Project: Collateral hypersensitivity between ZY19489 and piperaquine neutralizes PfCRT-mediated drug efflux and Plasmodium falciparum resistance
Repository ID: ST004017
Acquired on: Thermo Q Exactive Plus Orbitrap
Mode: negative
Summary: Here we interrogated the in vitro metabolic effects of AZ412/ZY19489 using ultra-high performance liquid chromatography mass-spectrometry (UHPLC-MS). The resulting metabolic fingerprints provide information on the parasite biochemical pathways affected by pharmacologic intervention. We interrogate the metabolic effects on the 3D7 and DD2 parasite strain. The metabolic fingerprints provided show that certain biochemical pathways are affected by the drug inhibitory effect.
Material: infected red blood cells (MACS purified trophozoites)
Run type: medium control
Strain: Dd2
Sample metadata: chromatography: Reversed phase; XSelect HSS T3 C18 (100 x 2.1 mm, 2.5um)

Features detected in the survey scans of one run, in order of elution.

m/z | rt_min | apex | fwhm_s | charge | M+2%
428.277 | 20.36 | 6.7e4 | 9 | - | -
465.298 | 20.37 | 3.5e5 | 8 | 1 | -
294.208 | 20.37 | 2.3e5 | 6 | 1 | -
329.282 | 20.37 | 1.3e5 | 15 | - | -
407.328 | 20.37 | 7.0e4 | 12 | - | -
429.253 | 20.38 | 1.3e5 | 10 | - | -
378.266 | 20.38 | 9.6e4 | 6 | - | -
338.271 | 20.39 | 1.9e5 | 11 | - | -
411.360 | 20.39 | 1.9e5 | 11 | 1 | -
294.244 | 20.39 | 1.7e5 | 5 | - | -
429.370 | 20.39 | 1.6e5 | 9 | - | -
434.292 | 20.39 | 9.5e4 | 8 | - | -
448.308 | 20.39 | 8.7e4 | 5 | - | -
306.185 | 20.39 | 8.3e4 | 4 | - | -
374.211 | 20.39 | 7.4e4 | 5 | - | -
453.298 | 20.40 | 2.9e5 | 7 | 1 | -
377.259 | 20.40 | 1.7e5 | 8 | - | -
484.376 | 20.40 | 1.5e5 | 6 | - | -
458.268 | 20.40 | 9.8e4 | 6 | - | -
431.305 | 20.40 | 9.7e4 | 7 | - | -
441.253 | 20.40 | 8.0e4 | 14 | - | -
836.547 | 20.40 | 7.7e4 | 72 | - | -
399.242 | 20.40 | 6.6e4 | 4 | - | -
332.201 | 20.41 | 2.8e5 | 5 | - | -
445.321 | 20.41 | 1.7e5 | 7 | 1 | -
460.332 | 20.41 | 9.6e4 | 5 | - | -
433.321 | 20.41 | 8.4e4 | 8 | - | -
334.198 | 20.41 | 8.2e4 | 5 | - | -
497.324 | 20.41 | 6.8e4 | 54 | - | -
286.239 | 20.41 | 6.5e4 | 9 | - | -
419.269 | 20.41 | 6.5e4 | 24 | - | -
336.195 | 20.41 | 6.5e4 | 8 | - | -
358.280 | 20.42 | 6.7e4 | 9 | - | -
465.370 | 20.43 | 4.1e5 | 5 | 1 | -
405.253 | 20.43 | 2.8e5 | 9 | - | -
556.470 | 20.43 | 1.2e5 | 6 | - | -
352.214 | 20.43 | 9.1e4 | 5 | - | -
390.243 | 20.43 | 8.6e4 | 17 | - | -
407.250 | 20.43 | 8.3e4 | 9 | - | -
341.281 | 20.43 | 8.1e4 | 16 | - | -
467.386 | 20.43 | 7.6e4 | 22 | - | -
257.213 | 20.43 | 7.2e4 | 6 | - | -
443.305 | 20.43 | 6.6e4 | 10 | - | -
387.243 | 20.44 | 6.5e5 | 9 | 1 | 31
376.233 | 20.44 | 4.3e5 | 5 | 1 | -
455.422 | 20.44 | 4.2e5 | 13 | 1 | -
408.276 | 20.44 | 4.2e5 | 6 | 1 | -
412.271 | 20.44 | 3.0e5 | 7 | 1 | -
413.104 | 20.44 | 2.9e5 | 5 | 1 | -
434.255 | 20.44 | 1.7e5 | 6 | - | -
393.295 | 20.44 | 1.7e5 | 10 | - | -
473.279 | 20.44 | 1.1e5 | 13 | - | -
422.248 | 20.44 | 8.5e4 | 7 | - | -
386.271 | 20.44 | 8.1e4 | 8 | - | -
473.125 | 20.44 | 7.5e4 | 4 | - | -
268.156 | 20.44 | 7.3e4 | 9 | - | -
279.233 | 20.44 | 7.3e4 | 10 | - | -
440.358 | 20.44 | 6.8e4 | 5 | - | -
315.229 | 20.44 | 6.4e4 | 8 | - | -
401.302 | 20.45 | 4.7e5 | 9 | 1 | -
446.292 | 20.45 | 2.6e5 | 8 | 1 | -
375.236 | 20.45 | 2.1e5 | 5 | - | -
277.229 | 20.45 | 1.5e5 | 5 | - | -
414.242 | 20.45 | 1.5e5 | 8 | 1 | -
537.428 | 20.45 | 1.5e5 | 6 | - | -
602.483 | 20.45 | 1.2e5 | 4 | - | -
375.266 | 20.46 | 3.6e5 | 5 | 1 | -
390.266 | 20.46 | 2.3e5 | 14 | - | -
302.190 | 20.46 | 2.0e5 | 5 | - | -
304.187 | 20.46 | 7.2e4 | 3 | - | -
400.227 | 20.46 | 6.7e4 | 9 | - | -
349.208 | 20.47 | 7.4e4 | 4 | - | -
347.229 | 20.47 | 6.6e4 | 3 | - | -
371.256 | 20.48 | 5.7e5 | 5 | - | -
370.264 | 20.48 | 5.4e5 | 5 | 1 | 47
424.271 | 20.48 | 2.9e5 | 10 | 1 | -
347.211 | 20.48 | 2.4e5 | 5 | - | -
426.242 | 20.48 | 2.2e5 | 12 | 1 | 36
345.232 | 20.48 | 2.0e5 | 5 | - | -
309.255 | 20.48 | 1.6e5 | 6 | - | -
466.293 | 20.48 | 1.6e5 | 6 | - | -
417.253 | 20.48 | 9.8e4 | 7 | - | -
471.300 | 20.48 | 9.6e4 | 11 | - | -
491.313 | 20.48 | 8.2e4 | 68 | - | -
485.279 | 20.48 | 8.1e4 | 6 | - | -
492.334 | 20.48 | 6.8e4 | 5 | - | -
358.216 | 20.48 | 6.5e4 | 16 | - | -
310.197 | 20.48 | 6.5e4 | 3 | - | -
272.223 | 20.49 | 5.8e5 | 6 | 1 | -
391.256 | 20.49 | 4.7e5 | 8 | - | -
416.277 | 20.49 | 2.2e5 | 6 | - | -
403.297 | 20.49 | 1.9e5 | 8 | 1 | -
308.200 | 20.49 | 1.9e5 | 5 | - | -
380.292 | 20.49 | 1.1e5 | 7 | - | -
505.329 | 20.49 | 1.0e5 | 66 | - | -
529.348 | 20.49 | 9.1e4 | 5 | - | -
334.287 | 20.49 | 8.7e4 | 5 | - | -
462.306 | 20.49 | 8.0e4 | 7 | - | -
554.454 | 20.49 | 7.9e4 | 15 | - | -
401.266 | 20.49 | 7.4e4 | 6 | - | -
